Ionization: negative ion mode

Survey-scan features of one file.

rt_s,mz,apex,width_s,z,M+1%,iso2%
260,825.246,1.4e2,6,-,-,-
260,737.200,5.8e1,5,-,-,-
262,402.090,5.2e2,3,-,-,-
262,563.145,1.8e2,11,-,-,-
262,164.897,3.2e1,7,-,-,-
265,739.209,1.9e2,4,-,-,-
265,164.894,3.3e1,38,-,-,-
267,564.142,3.2e1,7,-,-,-
267,146.899,2.7e1,16,-,-,-
269,446.046,1.1e3,3,-,-,-
269,478.068,8.1e2,3,-,-,-
272,160.893,4.9e1,60,-,-,-
275,1155.324,1.8e4,3,-,-,-
275,579.175,3.0e3,4,-,-,-
275,723.052,7.7e2,4,1,30,-
275,721.052,6.6e2,4,1,61,-
275,431.099,5.4e2,3,-,-,-
275,725.073,5.2e2,5,-,-,-
275,720.051,4.5e2,4,-,-,-
275,717.051,3.7e2,3,-,-,-
275,681.089,3.0e2,6,-,-,-
275,613.140,3.0e2,3,1,28,-
275,677.088,2.8e2,5,1,37,-
275,641.146,2.1e2,3,-,-,-
275,578.704,1.3e2,3,-,-,-
275,695.107,1.0e2,5,-,-,-
275,748.043,6.5e1,3,-,-,-
275,745.056,5.6e1,3,-,-,-
275,116.928,5.6e1,5,-,-,-
275,616.141,4.6e1,6,-,-,-
275,603.611,4.5e1,6,-,-,-
275,533.023,3.9e1,5,-,-,-
275,178.842,2.8e1,6,-,-,-
276,577.156,6.4e4,4,1,35,-
276,719.050,3.1e2,4,-,-,-
276,680.092,2.0e2,5,-,-,-
276,593.158,1.9e2,3,-,-,-
276,779.000,5.9e1,5,1,51,102
276,578.398,5.4e1,6,-,-,-
276,824.978,5.1e1,6,-,-,-
276,823.993,4.2e1,6,-,-,-
276,639.142,3.5e1,7,-,-,-
276,669.059,2.9e1,5,-,-,-
278,676.081,1.6e2,8,-,-,-
278,783.004,5.7e1,8,-,-,-
279,156.896,3.5e1,5,-,-,-
280,991.241,3.1e1,8,-,-,-
280,973.222,3.1e1,5,-,-,-
281,419.134,9.9e1,9,-,-,-
281,158.894,3.7e1,85,-,-,-
281,535.152,3.0e1,7,-,-,-
283,146.898,2.7e1,20,-,-,-
287,389.124,6.2e2,3,1,12,-
290,306.081,6.6e1,3,-,-,-
291,505.137,3.1e2,7,1,25,-
291,875.971,4.5e1,5,-,-,-
291,1071.117,2.5e1,10,-,-,-
292,677.138,3.6e3,4,1,34,-
292,339.068,1.9e3,5,-,-,-
292,679.153,1.8e3,5,1,32,10
292,732.065,9.7e2,4,-,-,-
292,737.071,9.1e2,5,-,-,-
292,807.035,9.0e2,4,1,36,40
292,224.067,8.6e2,6,-,-,-
292,805.033,7.9e2,3,1,70,-
292,736.077,6.9e2,4,-,-,-
292,804.033,6.3e2,3,-,-,-
292,427.104,6.1e2,4,1,27,-
292,1075.154,5.4e2,5,1,44,50
292,340.079,5.3e2,4,1,29,-
292,133.013,4.6e2,5,-,-,-
292,801.032,4.5e2,5,1,49,100
292,208.036,3.8e2,6,-,-,-
292,517.137,3.7e2,3,-,-,-
292,438.998,3.2e2,5,1,27,23
292,734.073,3.1e2,4,-,-,-
292,1073.138,2.8e2,7,1,61,-
292,730.064,2.4e2,6,-,-,-
292,222.054,2.3e2,5,-,-,-
292,731.064,2.3e2,4,-,-,-
292,179.070,2.1e2,4,-,-,-
292,739.069,2.0e2,5,-,-,-
292,149.024,1.8e2,5,-,-,-
292,401.126,1.7e2,7,-,-,-
292,729.075,1.6e2,8,-,-,-
292,445.118,1.6e2,6,1,29,-
292,163.040,1.6e2,5,-,-,-
292,791.014,1.4e2,3,-,-,-
292,207.031,1.4e2,4,-,-,-
292,338.068,1.4e2,4,-,-,-
292,695.144,1.3e2,4,1,28,-
292,239.061,1.2e2,6,-,-,-
292,893.082,1.1e2,6,-,-,-
292,895.085,9.8e1,7,-,-,-
292,891.065,9.7e1,6,-,-,-
292,481.965,9.5e1,4,-,-,-
292,165.053,9.1e1,3,-,-,-
292,711.142,8.7e1,6,-,-,-
292,702.137,7.5e1,7,-,-,-
292,799.021,7.4e1,8,-,-,-
